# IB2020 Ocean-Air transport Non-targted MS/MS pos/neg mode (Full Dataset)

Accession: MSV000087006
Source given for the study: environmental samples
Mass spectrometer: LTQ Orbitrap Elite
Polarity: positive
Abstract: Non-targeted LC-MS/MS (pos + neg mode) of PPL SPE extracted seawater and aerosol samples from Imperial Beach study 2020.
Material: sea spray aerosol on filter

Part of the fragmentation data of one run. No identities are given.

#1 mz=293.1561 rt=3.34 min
strong (>30%): 171.1201 293.1566
weak (<5%): 105.0329 172.1235 275.1463

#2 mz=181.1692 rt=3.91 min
strong (>30%): 181.1692
weak (<5%): 121.0643 135.0800 139.0749 153.0904 163.0748

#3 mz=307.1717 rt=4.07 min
strong (>30%): 185.1358 307.1724
medium (5-30%): 186.1391

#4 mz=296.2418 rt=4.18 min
strong (>30%): 234.1537 250.1129 264.0938 278.1094 278.1399 278.1750 278.2116
medium (5-30%): 134.0595 176.0707 236.0919 236.1335 253.1076 260.1301 264.1220 264.1976 264.8437 268.0973 273.0420

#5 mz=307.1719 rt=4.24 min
strong (>30%): 185.1358 307.1728
medium (5-30%): 186.1391

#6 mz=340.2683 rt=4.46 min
strong (>30%): 153.0541 195.0638 223.0951 276.1601 278.1462 280.1245 294.0776 298.1087 304.1574 308.1208 308.1942 312.1224 322.0715 322.1060 322.1360 322.1709
medium (5-30%): 112.0394 167.0691

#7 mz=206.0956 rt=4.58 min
strong (>30%): 206.0964
weak (<5%): 146.0600 160.1204 188.0676 188.1054

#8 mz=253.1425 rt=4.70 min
strong (>30%): 235.1315 253.1405
medium (5-30%): 151.0749 165.0908 175.1112 179.1051 189.1263 193.0852 193.1212 195.1007 207.1002 207.1364 217.1214 221.0781 225.0897 235.0970
weak (<5%): 133.1002 177.0905

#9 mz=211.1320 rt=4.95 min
strong (>30%): 95.0486 133.1006 151.1112 193.1215 211.1302
medium (5-30%): 99.0435 109.0643 137.0590 137.0954 147.1162 151.0747 161.0954 165.0904 165.1266 175.1111 179.1058 183.0788 193.0859

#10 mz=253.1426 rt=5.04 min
strong (>30%): 235.1314 253.1401
medium (5-30%): 137.0954 175.1115 181.0494 189.1268 193.0850 193.1216 195.1003 207.1003 207.1371 217.1219 221.0785 235.0960 235.1680
weak (<5%): 123.0801 179.1059 225.0541

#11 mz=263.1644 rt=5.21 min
strong (>30%): 245.1525 263.1628
medium (5-30%): 147.0798 203.1422 217.1578
weak (<5%): 161.1318 221.1526 245.1200

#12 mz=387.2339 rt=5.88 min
strong (>30%): 387.2340
weak (<5%): 387.1450 387.3079 387.3232

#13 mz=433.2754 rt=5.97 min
strong (>30%): 433.2749
medium (5-30%): 432.2635
weak (<5%): 433.1839 433.2288 433.3631 433.3806

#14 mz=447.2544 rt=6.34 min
strong (>30%): 447.2515
weak (<5%): 401.2502

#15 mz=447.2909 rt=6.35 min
strong (>30%): 401.2492

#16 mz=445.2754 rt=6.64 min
strong (>30%): 445.2755
weak (<5%): 445.3224 445.3655 445.3855

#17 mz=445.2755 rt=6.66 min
strong (>30%): 445.2754
weak (<5%): 445.3270 445.3522 445.3857

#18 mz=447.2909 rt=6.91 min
strong (>30%): 447.2911
weak (<5%): 151.0381 233.0412

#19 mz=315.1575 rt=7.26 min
strong (>30%): 187.0748
medium (5-30%): 199.0746 213.0903 213.1266 227.1426 251.1786 269.1526 269.1892 297.1526 297.1886

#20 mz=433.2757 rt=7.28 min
strong (>30%): 432.2641 433.2747
weak (<5%): 433.1658 433.1848 433.2270 433.3804

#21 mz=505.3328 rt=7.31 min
strong (>30%): 505.3332
weak (<5%): 56.0358

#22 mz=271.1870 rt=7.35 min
strong (>30%): 240.2312 271.1884
medium (5-30%): 254.2469

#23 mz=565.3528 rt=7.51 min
strong (>30%): 565.3571
medium (5-30%): 405.2605
weak (<5%): 112.0394 117.0602 181.1219 193.0841 207.1373 219.1365 223.0942 243.1381 279.1183 305.1386 321.1666 333.2038 335.1447 339.1396 363.1787 395.1993

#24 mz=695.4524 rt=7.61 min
strong (>30%): 695.4519
weak (<5%): 695.5502 695.6011 695.6724

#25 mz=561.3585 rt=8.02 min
strong (>30%): 561.3584
weak (<5%): 561.4359 561.4667 561.5133 561.5598

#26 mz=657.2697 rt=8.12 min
strong (>30%): 281.0983 295.1139 313.1248 367.1348 381.1503 385.1448 399.1609 467.1868 485.1960 553.2234 571.2334 657.2618
medium (5-30%): 195.0627 209.0776 213.0737 299.1089 453.1709 471.1779

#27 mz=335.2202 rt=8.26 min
strong (>30%): 335.2167
medium (5-30%): 133.1006 179.1059 271.2045 289.2151 317.2080
weak (<5%): 99.0435 109.1003 151.1112 159.1163 175.1479 201.1630 243.2096 253.1943 275.1629 299.1978 317.1721 317.2446

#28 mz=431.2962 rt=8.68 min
strong (>30%): 431.2963
medium (5-30%): 430.2845
weak (<5%): 431.0876 431.3423 431.4002

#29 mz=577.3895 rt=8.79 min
strong (>30%): 236.0943 577.3912
medium (5-30%): 86.0959 232.1536 467.2398
weak (<5%): 218.0838 233.1571 237.0971 346.1668 431.2554 459.2507

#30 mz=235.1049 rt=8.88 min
strong (>30%): 151.0384 235.1051
medium (5-30%): 111.0530
weak (<5%): 152.0416

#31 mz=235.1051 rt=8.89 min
strong (>30%): 151.0384 235.1051
medium (5-30%): 111.0530

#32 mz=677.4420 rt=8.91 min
strong (>30%): 677.4415
weak (<5%): 677.5388 677.5847 677.6520

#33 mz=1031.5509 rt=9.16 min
strong (>30%): 1013.5417 1031.5508
medium (5-30%): 71.0332 789.4256 849.7406
weak (<5%): 138.8305 154.8349 165.1644 192.8046 221.2564 395.3091 425.0594

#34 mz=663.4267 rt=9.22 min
strong (>30%): 663.4259
weak (<5%): 343.1307

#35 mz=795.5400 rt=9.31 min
strong (>30%): 795.5392
weak (<5%): 795.6639 795.7220 795.8007 795.8926

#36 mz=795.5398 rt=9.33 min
strong (>30%): 795.5391
weak (<5%): 795.3730 795.6677 795.7224 795.8000 795.8926

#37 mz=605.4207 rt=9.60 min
strong (>30%): 605.4208
weak (<5%): 605.2461 605.2744 605.5668 605.5953

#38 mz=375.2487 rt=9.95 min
strong (>30%): 375.2476
weak (<5%): 249.1085

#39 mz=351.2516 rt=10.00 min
strong (>30%): 109.1007 123.1162 283.2046 301.2154 333.2412
medium (5-30%): 95.0849 121.1007 149.1322 167.1427 191.1791 195.1738 201.1630 241.1941 261.1832 273.2204 315.2308 319.2259 333.2776

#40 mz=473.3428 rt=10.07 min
strong (>30%): 473.3430
medium (5-30%): 473.2863
weak (<5%): 472.3351 473.4032 473.4272 473.4642

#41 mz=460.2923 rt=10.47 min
strong (>30%): 460.2890
medium (5-30%): 62.0156 62.0550 71.0486 75.8780 109.1001 112.9342 119.0846 121.1004 130.9525 149.1311 169.9771 194.9570 256.2577 282.2755

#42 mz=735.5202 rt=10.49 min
strong (>30%): 735.5198
weak (<5%): 81.9469

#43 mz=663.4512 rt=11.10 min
strong (>30%): 663.4555
medium (5-30%): 448.6509 543.3826
weak (<5%): 69.9481 137.1108 182.2365 195.7778 197.8277 301.1898 343.8568 361.3107 501.1361

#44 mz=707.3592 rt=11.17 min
strong (>30%): 707.3595
weak (<5%): 53.9187 73.8788 89.9470 208.8020 257.9408 439.4932 451.2242 463.1144 587.4099 588.4078

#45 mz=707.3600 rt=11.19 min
strong (>30%): 707.3591
weak (<5%): 63.0866 65.9817 125.9020 144.9814 173.9665 314.0531 375.2582 404.4616 415.6896 427.2942 482.7911 496.8995 587.4140 588.4061 660.5456

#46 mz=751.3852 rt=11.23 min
strong (>30%): 751.3852
weak (<5%): 52.9139 58.0157 119.8808 123.1158 191.1370 219.1493 273.7571 325.7884 385.1779 406.1646 442.2004 502.5682 507.3603 631.4324

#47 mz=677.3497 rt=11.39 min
strong (>30%): 677.3499
weak (<5%): 195.0977 409.1702 421.2173 489.3512 557.3985 558.4010

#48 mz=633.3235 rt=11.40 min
strong (>30%): 633.3234
weak (<5%): 293.2069 321.2402 333.0895 377.1918 389.1483 461.3206 475.3385 513.3751 514.3800

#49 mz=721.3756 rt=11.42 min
strong (>30%): 721.3763
medium (5-30%): 397.2741 533.3794
weak (<5%): 189.1128 211.0927 227.1277 249.1104 398.2779 430.8407 437.2131 438.2188 511.3929 534.3798 601.4283 602.4282 612.9367

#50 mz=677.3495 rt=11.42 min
strong (>30%): 677.3506
weak (<5%): 409.1696 557.4011 558.3994

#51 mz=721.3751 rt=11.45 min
strong (>30%): 721.3749
medium (5-30%): 397.2735
weak (<5%): 67.0745 79.0343 82.9836 87.8817 113.8571 157.8178 174.0957 197.0166 324.3406 334.8467 378.8439 395.2737 441.3284 564.9675 601.4221 640.1016

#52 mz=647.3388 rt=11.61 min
strong (>30%): 647.3368
medium (5-30%): 71.9258
weak (<5%): 53.9483 72.0374 100.0309 138.8416 184.1402 202.9243 214.0718 215.9004 335.2159 406.8367 475.3322 489.3474 527.3892 528.3895 567.3787 633.1849

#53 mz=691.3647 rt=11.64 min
strong (>30%): 691.3641
weak (<5%): 76.0601 76.9295 86.9992 111.8746 188.0287 197.0152 210.9317 404.6692 404.7169 407.2027 499.2059 503.3677 519.3585 521.5280 571.4155 572.4210 632.1988

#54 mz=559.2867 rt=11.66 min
strong (>30%): 559.2863
weak (<5%): 62.0491 439.3375 440.3409 479.3308

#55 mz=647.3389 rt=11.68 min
strong (>30%): 647.3383
weak (<5%): 71.9258 71.9298 72.0373 527.3897 528.3920 567.3828

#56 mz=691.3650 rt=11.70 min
strong (>30%): 691.3641
weak (<5%): 76.9289 571.4151 572.4186

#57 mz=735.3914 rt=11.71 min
strong (>30%): 735.3903
weak (<5%): 615.4422 616.4451

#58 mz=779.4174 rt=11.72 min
strong (>30%): 779.4158
weak (<5%): 67.8809 170.9467 220.7519 223.1838 240.2456 327.7313 339.3625 367.7738 456.8857 464.5300 474.3251 527.6643 659.4601 680.6301 718.1449 722.5419 730.2202

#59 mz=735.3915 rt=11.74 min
strong (>30%): 735.3907
weak (<5%): 615.4418 616.4443

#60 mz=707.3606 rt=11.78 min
strong (>30%): 707.3593
weak (<5%): 64.0283 103.9508 129.9823 160.1329 195.0984 211.0940 227.1261 421.2184 422.2192 431.1417 467.1252 496.4103 518.3866 534.3854 535.3865 587.4081 598.4808

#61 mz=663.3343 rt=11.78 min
strong (>30%): 663.3271
medium (5-30%): 495.2625
weak (<5%): 107.1190 165.8044 379.2082 379.2799 446.3636 490.3531 491.3641 529.0573 534.9718 543.3804 660.2383

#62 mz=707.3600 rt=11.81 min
strong (>30%): 707.3591
weak (<5%): 92.9976 98.0577 117.9093 195.0989 202.7804 211.0936 288.7859 296.3410 324.9046 351.1780 394.2728 518.3829 587.4069 600.4117 623.1328 624.8163 647.4737

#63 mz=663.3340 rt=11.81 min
strong (>30%): 663.3273
medium (5-30%): 495.2686
weak (<5%): 89.8793 120.9269 174.0134 174.0816 195.0967 221.8249 333.1629 351.2157 379.2047 439.2027 442.0721 491.3605 505.3827 543.3793 609.7755

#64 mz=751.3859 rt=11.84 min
strong (>30%): 751.3851
weak (<5%): 56.0713 90.0756 129.9657 183.9552 231.7726 278.9015 296.1573 337.6538 345.3880 392.2831 463.8213 487.1507 525.6106 529.7474 631.4246 703.2733

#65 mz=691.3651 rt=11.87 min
strong (>30%): 691.3591
medium (5-30%): 225.1090 435.2332 489.3519 519.3610
weak (<5%): 92.0764 94.9695 109.9856 136.8418 186.0915 213.1097 232.0116 244.1106 265.1431 341.0639 492.3302 539.9055 571.4149

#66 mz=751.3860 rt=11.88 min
strong (>30%): 751.3850
weak (<5%): 95.1014 96.9888 106.8677 111.8522 184.0102 193.8582 305.2922 387.0773 465.5352 476.1387 477.7606 501.6061 619.3342 631.4229 673.4551 709.4149

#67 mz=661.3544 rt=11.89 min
strong (>30%): 661.3550
weak (<5%): 52.0079 55.0733 162.8721 175.1915 181.9818 195.0988 278.0512 347.8033 377.1935 405.2248 467.3715 489.3481 503.3667 517.3805 541.4034 580.8268 638.3295

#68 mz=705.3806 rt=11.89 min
strong (>30%): 705.3806
weak (<5%): 153.1091 158.8223 175.9440 193.2424 210.7943 242.1040 269.7827 345.8438 421.2200 446.1589 533.3777 574.3096 578.5215 578.7835 585.4303 627.4949 672.4777

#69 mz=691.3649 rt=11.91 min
strong (>30%): 691.3579
medium (5-30%): 435.2326 489.3505 519.3594
weak (<5%): 61.0565 69.9441 70.0293 73.0687 112.8706 119.1557 159.9202 184.1573 225.1092 505.3380 512.8001 571.4097 677.7482 685.7840

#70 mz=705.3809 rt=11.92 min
strong (>30%): 705.3812
weak (<5%): 50.9358 52.0716 62.9730 141.1329 149.8698 165.8657 167.1777 169.0457 170.9467 178.9084 276.1493 407.3063 432.9792 585.4266 686.2449

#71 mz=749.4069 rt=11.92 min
strong (>30%): 749.4047
weak (<5%): 115.0835 119.0239 122.9069 128.1101 138.9672 198.0951 211.0932 321.8971 385.1776 386.1799 387.1778 537.6655 545.2372 575.3458 742.4958

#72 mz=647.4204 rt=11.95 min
strong (>30%): 479.2320 535.2943 591.3568
medium (5-30%): 71.9348 335.2169 423.1660 489.3529
weak (<5%): 379.2965 616.3972

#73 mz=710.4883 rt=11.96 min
strong (>30%): 276.2675 535.2952 591.3558 647.4183
medium (5-30%): 199.1677 259.2409 272.2568 294.2764 368.3133 479.2254 495.2595 497.2430 553.3051 609.3574
weak (<5%): 247.7591 276.3235 350.3033

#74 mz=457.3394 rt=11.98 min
strong (>30%): 120.9656 233.0905 345.2151
medium (5-30%): 251.1008 363.2250 399.1924
